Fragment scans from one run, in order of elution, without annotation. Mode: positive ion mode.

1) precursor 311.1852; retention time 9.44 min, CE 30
131.942: 69
119.478: 82
94.063: 89
72.408: 100
57.256: 89

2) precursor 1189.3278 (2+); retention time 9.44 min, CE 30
947.697: 22
793.823: 21
184.073: 100

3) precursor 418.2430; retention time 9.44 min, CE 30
282.548: 96
103.284: 96
96.028: 76
70.571: 91
58.132: 100
53.559: 82
51.497: 94

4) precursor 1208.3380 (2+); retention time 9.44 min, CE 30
1000.732: 8
946.471: 7
828.560: 11
806.556: 11
769.469: 12
691.426: 9
646.489: 16
645.486: 15
487.080: 7
484.024: 9
477.567: 7
288.785: 8
239.862: 8
184.073: 100
166.377: 7

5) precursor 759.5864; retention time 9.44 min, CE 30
186.078: 22
185.077: 35
184.073: 100
116.838: 8
109.068: 9
95.991: 10
95.099: 7

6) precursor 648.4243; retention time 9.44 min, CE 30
443.758: 93
342.138: 95
153.620: 85
119.549: 100
101.974: 90

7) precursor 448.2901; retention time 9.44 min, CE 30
408.672: 85
300.261: 87
288.913: 100
256.252: 83
189.905: 96
94.931: 87

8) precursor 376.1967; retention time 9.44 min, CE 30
314.422: 79
257.829: 92
141.219: 81
137.298: 80
91.501: 90
75.418: 100
71.147: 83
66.842: 84
55.718: 88

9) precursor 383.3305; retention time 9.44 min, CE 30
383.332: 100
323.487: 22
228.256: 23
199.521: 23
138.430: 24
80.382: 24

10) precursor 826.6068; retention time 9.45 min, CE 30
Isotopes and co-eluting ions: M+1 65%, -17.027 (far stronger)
504.347: 13
400.821: 11
253.391: 10
184.073: 100
109.375: 9

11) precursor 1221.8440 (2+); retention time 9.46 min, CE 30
829.568: 13
828.549: 13
807.560: 10
770.483: 8
769.485: 11
647.505: 9
646.491: 17
645.486: 18
624.506: 8
524.321: 11
453.948: 6
382.807: 6
310.322: 6
247.400: 6
185.077: 11
184.073: 100

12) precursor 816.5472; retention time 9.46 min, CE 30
705.099: 9
184.073: 100
146.982: 26
86.096: 9

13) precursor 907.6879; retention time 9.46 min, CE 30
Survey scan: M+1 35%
418.377: 25
262.167: 25
184.073: 100
144.104: 22

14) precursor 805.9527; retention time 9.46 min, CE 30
184.073: 100
86.096: 3

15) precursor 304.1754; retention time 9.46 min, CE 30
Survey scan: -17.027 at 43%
179.675: 94
154.812: 100
125.378: 78
86.597: 76
73.113: 87

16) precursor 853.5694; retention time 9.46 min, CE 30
156.013: 84
137.686: 84
131.615: 100
117.230: 91
103.424: 87
102.227: 89

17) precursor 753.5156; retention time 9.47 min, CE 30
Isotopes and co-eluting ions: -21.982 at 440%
612.510: 89
243.548: 100
192.454: 100

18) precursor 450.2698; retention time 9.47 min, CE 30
347.154: 100
192.483: 82
119.633: 78
111.127: 85
107.751: 80
65.732: 77
53.995: 86

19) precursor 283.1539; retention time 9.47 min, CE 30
238.770: 96
159.808: 97
103.024: 90
82.088: 100
63.988: 82

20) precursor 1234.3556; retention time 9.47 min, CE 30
1043.042: 92
263.734: 100
205.634: 94

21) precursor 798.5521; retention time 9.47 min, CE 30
673.820: 13
552.776: 13
517.734: 14
468.266: 15
419.110: 14
404.180: 12
352.127: 13
269.075: 14
259.212: 14
184.073: 100
146.983: 15

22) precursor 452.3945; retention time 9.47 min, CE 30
262.004: 86
226.772: 84
138.933: 100
86.039: 81
62.056: 78

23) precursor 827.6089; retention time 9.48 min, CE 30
769.480: 23
645.485: 100
645.345: 3
645.284: 2
623.506: 10
487.222: 4
339.290: 5
184.073: 6
146.982: 45

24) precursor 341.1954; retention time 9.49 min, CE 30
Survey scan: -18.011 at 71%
123.877: 93
101.052: 100
68.166: 94
64.924: 99
50.848: 95

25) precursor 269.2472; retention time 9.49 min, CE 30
198.285: 91
158.267: 88
102.144: 95
91.586: 100
56.475: 84

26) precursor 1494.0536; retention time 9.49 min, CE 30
1129.197: 5
806.565: 9
645.896: 5
184.073: 100

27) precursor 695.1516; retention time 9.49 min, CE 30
500.630: 91
148.580: 100

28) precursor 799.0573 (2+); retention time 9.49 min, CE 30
712.625: 30
550.830: 29
490.897: 35
244.948: 37
206.083: 29
184.073: 100

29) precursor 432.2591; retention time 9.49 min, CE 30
348.750: 86
125.642: 100
122.334: 87
86.874: 90
73.090: 92
60.205: 83
53.315: 98

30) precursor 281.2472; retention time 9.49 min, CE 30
175.724: 87
112.041: 100
73.293: 94
53.619: 85

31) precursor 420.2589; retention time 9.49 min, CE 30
406.767: 81
406.331: 81
263.969: 74
134.608: 100
84.148: 79

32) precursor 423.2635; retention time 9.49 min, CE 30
341.179: 100
321.860: 43
259.195: 45
191.023: 43
131.049: 53

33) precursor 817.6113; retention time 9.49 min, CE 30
769.473: 8
646.490: 5
645.483: 17
623.504: 2
524.315: 7
504.342: 3
185.077: 2
184.073: 100
146.981: 12
125.000: 3
86.096: 9

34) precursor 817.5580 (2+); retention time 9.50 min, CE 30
829.555: 6
828.560: 12
806.568: 5
770.487: 2
769.472: 14
671.834: 2
646.493: 7
645.484: 25
623.504: 3
590.794: 2
527.076: 2
524.313: 8
504.345: 4
357.461: 2
265.084: 2
185.076: 5
184.073: 100
182.089: 2

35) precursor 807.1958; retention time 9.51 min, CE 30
185.076: 4
184.073: 100
86.096: 3

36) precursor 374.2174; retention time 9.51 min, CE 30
215.222: 100
172.556: 91
53.616: 88

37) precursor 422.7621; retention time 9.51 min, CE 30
341.176: 100
150.662: 69
91.380: 61
55.928: 61

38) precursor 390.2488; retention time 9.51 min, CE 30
252.313: 20
149.470: 19
149.024: 100
111.654: 18
108.509: 19
95.208: 20

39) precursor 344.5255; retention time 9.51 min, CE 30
254.975: 96
205.745: 93
199.464: 86
154.785: 86
154.481: 95
144.950: 100
103.711: 87
80.835: 86
58.780: 89
55.351: 91

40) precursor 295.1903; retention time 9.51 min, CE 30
277.959: 60
254.931: 62
250.817: 75
206.153: 71
204.994: 75
202.824: 64
184.129: 68
166.956: 64
166.121: 77
164.999: 71
159.894: 68
131.988: 65
131.835: 68
126.943: 65
125.126: 67
125.080: 56
115.937: 63
102.054: 67
91.946: 74
89.893: 63
86.897: 73
84.121: 67
81.894: 66
80.093: 53
71.038: 67
69.038: 72
68.084: 66
63.940: 59
61.034: 100
55.008: 70
52.995: 66
52.017: 66

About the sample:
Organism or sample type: Caenorhabditis elegans
MS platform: Thermo Orbitrap ID-X Tribrid
Genotype: wild type
Medium: NGM plates with OP50, 51 mM NaCl
Material: whole worms (day 1 adults)
Method: positive mode lipidomics, C18
Time: day 1 adult
Run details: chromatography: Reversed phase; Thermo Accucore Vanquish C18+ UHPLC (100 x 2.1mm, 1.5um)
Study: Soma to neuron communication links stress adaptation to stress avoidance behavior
